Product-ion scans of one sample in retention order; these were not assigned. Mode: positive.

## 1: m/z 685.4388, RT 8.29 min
685.4387;100%

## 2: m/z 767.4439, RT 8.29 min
100.0665;3%|102.0827;3%|110.0174;4%|685.4385;100%|686.4420;44%|687.4467;11%

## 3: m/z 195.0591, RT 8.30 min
68.9937;4%|83.0109;4%|110.0285;27%|111.0114;2%|123.0020;13%|138.0282;100%|139.0318;11%|195.0588;20%

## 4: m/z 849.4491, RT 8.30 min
104.9483;3%|186.1198;2%|186.9654;4%|685.4385;100%|686.4403;41%|687.4451;10%

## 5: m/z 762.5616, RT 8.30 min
95.9986;7%|97.0290;3%|98.0504;7%|100.0666;37%|101.0699;2%|102.0816;6%|664.4657;2%|685.4376;100%|686.4414;19%

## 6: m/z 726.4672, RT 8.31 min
685.4385;100%|686.4418;46%|687.4451;10%

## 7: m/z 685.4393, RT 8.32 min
685.4396;100%

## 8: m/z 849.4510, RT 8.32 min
104.9488;5%|186.9658;3%|685.4385;100%|686.4429;41%|687.4470;11%|688.4432;2%

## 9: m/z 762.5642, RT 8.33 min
95.9972;4%|97.0306;3%|98.0508;9%|100.0670;40%|101.0701;3%|102.0833;5%|685.4390;100%|686.4411;21%

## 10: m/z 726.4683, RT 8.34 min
685.4399;100%|686.4429;47%|687.4467;11%

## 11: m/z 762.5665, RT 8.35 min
95.9982;8%|97.0305;3%|98.0507;9%|100.0673;39%|102.0834;6%|685.4402;100%|686.4442;22%

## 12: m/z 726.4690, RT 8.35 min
685.4402;100%|686.4440;47%|687.4470;11%

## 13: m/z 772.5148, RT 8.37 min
108.0384;2%|110.0176;100%|111.0208;8%|111.0494;5%|114.0851;4%|663.4700;3%|685.4398;59%|686.4438;45%|687.4466;82%|688.4482;15%|689.4517;2%|705.4478;2%

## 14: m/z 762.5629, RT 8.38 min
95.9982;6%|97.0297;2%|98.0509;8%|100.0669;34%|102.0832;5%|685.4394;100%|686.4424;22%

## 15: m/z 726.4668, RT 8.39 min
685.4393;100%|686.4427;46%|687.4458;11%

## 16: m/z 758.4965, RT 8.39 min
94.0187;16%|95.9987;100%|97.0026;10%|97.0314;14%|98.0503;47%|100.0674;100%|101.0711;8%|495.2630;9%|551.3281;18%|552.3305;7%|607.3904;24%|663.4543;16%|664.4594;9%|687.4434;10%

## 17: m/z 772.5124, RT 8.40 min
110.0171;100%|111.0201;7%|111.0479;3%|114.0850;5%|685.4395;61%|686.4417;70%|687.4460;98%|688.4510;18%|689.4484;2%

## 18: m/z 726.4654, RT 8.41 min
685.4377;100%|686.4413;46%|687.4446;12%

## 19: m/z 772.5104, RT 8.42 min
104.9478;3%|110.0172;100%|111.0194;10%|111.0480;7%|114.0854;5%|116.0643;3%|685.4384;55%|686.4433;62%|687.4434;85%|688.4434;17%|689.4506;2%

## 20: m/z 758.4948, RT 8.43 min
94.0185;16%|95.9984;100%|97.0316;8%|98.0511;38%|100.0672;99%|101.0702;10%|102.0827;7%|495.2562;11%|551.3232;24%|607.3912;21%|608.3908;14%|663.4536;13%|664.4622;10%|687.4411;9%

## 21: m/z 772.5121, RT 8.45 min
110.0168;100%|111.0207;9%|111.0487;6%|112.0689;3%|114.0854;5%|116.0645;2%|685.4363;45%|686.4403;44%|687.4428;76%|688.4411;12%|689.4502;3%

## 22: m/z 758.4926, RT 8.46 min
94.0181;12%|95.9981;98%|97.0294;10%|98.0502;33%|100.0669;100%|162.9642;7%|495.2610;10%|551.3256;15%|552.3337;7%|607.3844;19%|608.3911;7%|663.4616;13%|664.4684;8%|687.4435;11%

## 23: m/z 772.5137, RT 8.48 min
104.9486;3%|110.0171;100%|111.0203;6%|111.0499;8%|116.0657;6%|176.0338;2%|685.4401;45%|686.4426;43%|687.4449;74%|688.4462;11%|769.4789;3%

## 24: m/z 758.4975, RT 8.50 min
94.0183;12%|95.9982;94%|97.0314;14%|98.0515;37%|100.0670;100%|101.0694;10%|495.2593;11%|551.3306;12%|607.3889;15%|608.3918;12%|615.4969;12%|663.4567;19%|664.4575;13%|687.4425;9%

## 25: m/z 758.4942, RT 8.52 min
94.0187;20%|95.9981;68%|97.0301;17%|98.0507;38%|100.0661;100%|495.2574;12%|496.2658;8%|551.3281;20%|552.3299;10%|607.3915;14%|608.3909;10%|615.4911;8%|663.4577;15%|687.4471;10%

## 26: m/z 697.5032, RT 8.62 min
104.9492;9%|301.1924;8%|439.1959;6%|495.2639;24%|496.2614;8%|551.3286;33%|552.3307;12%|559.5210;9%|607.3892;23%|608.3937;18%|615.4967;100%|616.5034;43%|663.4601;14%|664.4703;8%

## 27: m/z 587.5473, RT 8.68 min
148.9786;2%|160.9848;2%|166.9753;2%|181.0570;2%|186.9643;3%|318.9080;1%|337.1034;2%|519.2675;2%|547.9054;1%|548.3394;2%|585.4594;2%|585.5314;14%|587.5479;100%

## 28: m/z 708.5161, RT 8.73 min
120.9486;7%|439.1938;12%|495.2604;76%|496.2657;26%|551.3264;83%|552.3275;30%|553.3358;7%|607.3936;100%|608.3967;47%|609.3854;9%|663.4559;68%|664.4604;37%|665.4573;8%|705.4323;8%

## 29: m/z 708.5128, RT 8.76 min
104.9502;6%|120.9456;8%|284.9752;7%|439.1993;9%|495.2593;74%|496.2607;22%|551.3253;93%|552.3273;30%|553.3412;10%|607.3896;100%|608.3901;35%|663.4520;55%|664.4563;38%|705.4620;6%

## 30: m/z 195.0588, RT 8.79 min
83.0114;9%|108.9967;4%|110.0281;18%|123.0021;13%|124.0075;2%|138.0287;100%|139.0290;6%|195.0588;38%

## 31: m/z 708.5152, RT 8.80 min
123.0009;7%|156.9494;7%|439.1982;15%|495.2632;59%|496.2695;28%|551.3253;100%|552.3293;36%|559.5126;6%|607.3895;85%|608.3923;46%|663.4570;76%|664.4529;30%|705.4376;12%|705.5203;7%

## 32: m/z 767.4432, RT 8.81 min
100.0659;3%|102.0828;4%|110.0170;6%|685.4373;100%|686.4429;38%|687.4467;11%

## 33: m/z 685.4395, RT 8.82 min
685.4394;100%

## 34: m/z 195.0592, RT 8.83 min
68.9924;3%|83.0118;7%|110.0298;24%|123.0024;14%|138.0285;100%|139.0331;5%|195.0600;22%

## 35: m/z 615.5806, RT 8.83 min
104.9469;2%|123.0018;2%|137.0186;1%|191.0027;1%|197.0508;1%|283.0956;1%|295.0226;1%|337.0920;1%|351.2153;1%|535.2483;1%|613.3202;1%|613.5499;1%|615.5806;100%

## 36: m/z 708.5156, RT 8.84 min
156.9559;10%|439.1949;16%|495.2625;96%|496.2607;26%|497.2661;10%|551.3273;100%|552.3328;46%|553.3495;8%|607.3906;84%|608.3929;48%|609.4017;8%|663.4570;75%|664.4616;31%|665.4564;13%

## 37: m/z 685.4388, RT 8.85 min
685.4387;100%

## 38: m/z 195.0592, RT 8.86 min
68.9921;2%|83.0120;7%|108.9972;3%|110.0281;20%|123.0030;11%|138.0292;100%|139.0308;2%|195.0596;33%

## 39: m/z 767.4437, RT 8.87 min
102.0818;3%|110.0174;6%|685.4382;100%|686.4429;49%|687.4445;13%|688.4495;3%

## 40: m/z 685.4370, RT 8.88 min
685.4377;100%

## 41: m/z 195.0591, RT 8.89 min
83.0113;8%|108.9969;3%|110.0280;24%|111.0130;3%|123.0017;13%|138.0284;100%|139.0326;3%|140.0277;2%|195.0580;24%

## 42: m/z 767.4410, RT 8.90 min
100.0653;3%|102.0822;5%|104.9476;2%|110.0174;5%|175.0037;4%|685.4376;100%|686.4409;45%|687.4496;11%|688.4435;2%|765.4118;2%

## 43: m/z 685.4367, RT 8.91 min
685.4363;100%

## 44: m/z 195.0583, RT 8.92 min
68.9921;3%|83.0106;10%|108.9945;3%|110.0279;37%|123.0013;16%|138.0282;100%|139.0283;3%|195.0585;37%

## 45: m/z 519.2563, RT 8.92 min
104.9472;3%|122.9985;2%|176.0302;2%|176.9821;2%|184.8598;2%|186.9665;4%|209.0498;2%|237.0774;2%|251.1156;2%|267.0306;2%|337.0873;2%|463.2650;2%|517.4169;4%|519.2545;100%

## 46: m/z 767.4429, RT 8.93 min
100.0667;4%|102.0814;2%|176.0340;2%|685.4356;100%|686.4375;45%|687.4417;13%|688.4424;3%|703.4415;3%|765.6137;2%

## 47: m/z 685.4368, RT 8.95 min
685.4365;100%

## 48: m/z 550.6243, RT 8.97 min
123.0005;4%|134.9689;4%|162.9611;3%|186.9662;3%|221.0934;2%|265.0851;3%|493.2675;3%|548.3994;3%|550.6255;100%

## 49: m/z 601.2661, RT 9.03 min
107.0022;3%|156.9561;6%|160.9834;3%|162.9614;3%|175.0034;3%|186.9626;4%|209.0521;4%|519.2560;100%|520.2570;28%|521.2659;7%|599.3250;3%

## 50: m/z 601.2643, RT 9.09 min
104.9475;9%|120.9468;8%|148.9877;3%|160.9819;7%|176.9870;3%|184.8593;7%|185.8555;3%|186.9653;12%|268.9781;4%|519.2579;100%|520.2610;37%|521.2670;6%|545.3794;3%|580.9186;4%

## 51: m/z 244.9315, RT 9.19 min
80.8978;24%|82.8940;8%|104.9490;6%|124.0473;100%|125.0514;7%|148.0524;22%|149.0502;5%|160.9817;10%|165.0804;8%|184.8585;40%|243.0951;6%

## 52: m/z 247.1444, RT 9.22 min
107.0169;7%|107.9239;6%|124.0469;100%|125.0476;5%|148.0521;20%|160.9897;7%|165.0789;10%|184.8586;16%|206.1201;3%

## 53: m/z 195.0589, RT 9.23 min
68.9922;2%|83.0112;6%|108.9961;5%|110.0279;24%|123.0024;13%|138.0284;100%|139.0312;8%|195.0596;26%

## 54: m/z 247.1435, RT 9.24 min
80.8969;9%|83.0148;3%|104.9488;3%|107.0166;7%|107.9241;4%|124.0467;100%|125.0517;7%|146.9018;3%|148.0501;19%|149.0524;4%|165.0805;12%|166.0847;3%|184.8582;6%|189.0849;3%

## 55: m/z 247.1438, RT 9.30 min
83.0133;5%|107.0165;7%|124.0468;100%|125.0535;9%|144.9076;6%|148.0531;36%|165.0802;11%

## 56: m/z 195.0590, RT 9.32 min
83.0109;7%|108.9981;3%|110.0284;23%|123.0021;13%|138.0286;100%|139.0314;5%|195.0589;27%

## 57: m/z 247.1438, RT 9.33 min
80.8984;14%|82.8948;5%|83.0101;5%|104.9478;6%|107.0164;3%|107.9242;3%|124.0463;100%|125.0492;11%|148.0517;31%|149.0562;4%|165.0793;15%|184.8588;10%|189.0822;3%

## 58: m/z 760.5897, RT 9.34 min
184.0418;17%|186.9656;37%|188.9390;59%|228.9585;100%|266.8716;9%|268.9779;99%|270.9515;37%|348.8852;8%|352.9613;85%|392.9800;13%|432.9943;18%|434.9695;52%|516.9790;10%|519.2595;11%

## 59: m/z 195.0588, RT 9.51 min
72.8858;2%|83.0111;6%|100.8982;2%|108.9958;4%|110.0284;22%|123.0022;11%|132.9195;10%|138.0286;100%|139.0315;4%|142.9175;3%|150.9332;10%|195.0587;30%

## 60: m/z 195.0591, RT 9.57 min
70.9057;2%|72.8855;3%|83.0115;7%|90.9008;3%|108.9966;4%|110.0284;24%|123.0019;14%|132.9198;15%|138.0286;100%|139.0314;6%|142.9173;4%|150.9335;15%|155.9398;2%|195.0588;29%

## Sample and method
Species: Paenibacillus peoriae
Mass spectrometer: impact HD
Study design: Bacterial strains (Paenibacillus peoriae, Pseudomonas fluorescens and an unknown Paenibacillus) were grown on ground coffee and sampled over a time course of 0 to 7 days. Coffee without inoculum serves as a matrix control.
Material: ground coffee culture extract
Time: day 2
Extract: 50% methanol in water
Study: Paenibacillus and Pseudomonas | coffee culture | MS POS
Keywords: Coffee, Microbial culture
Accession: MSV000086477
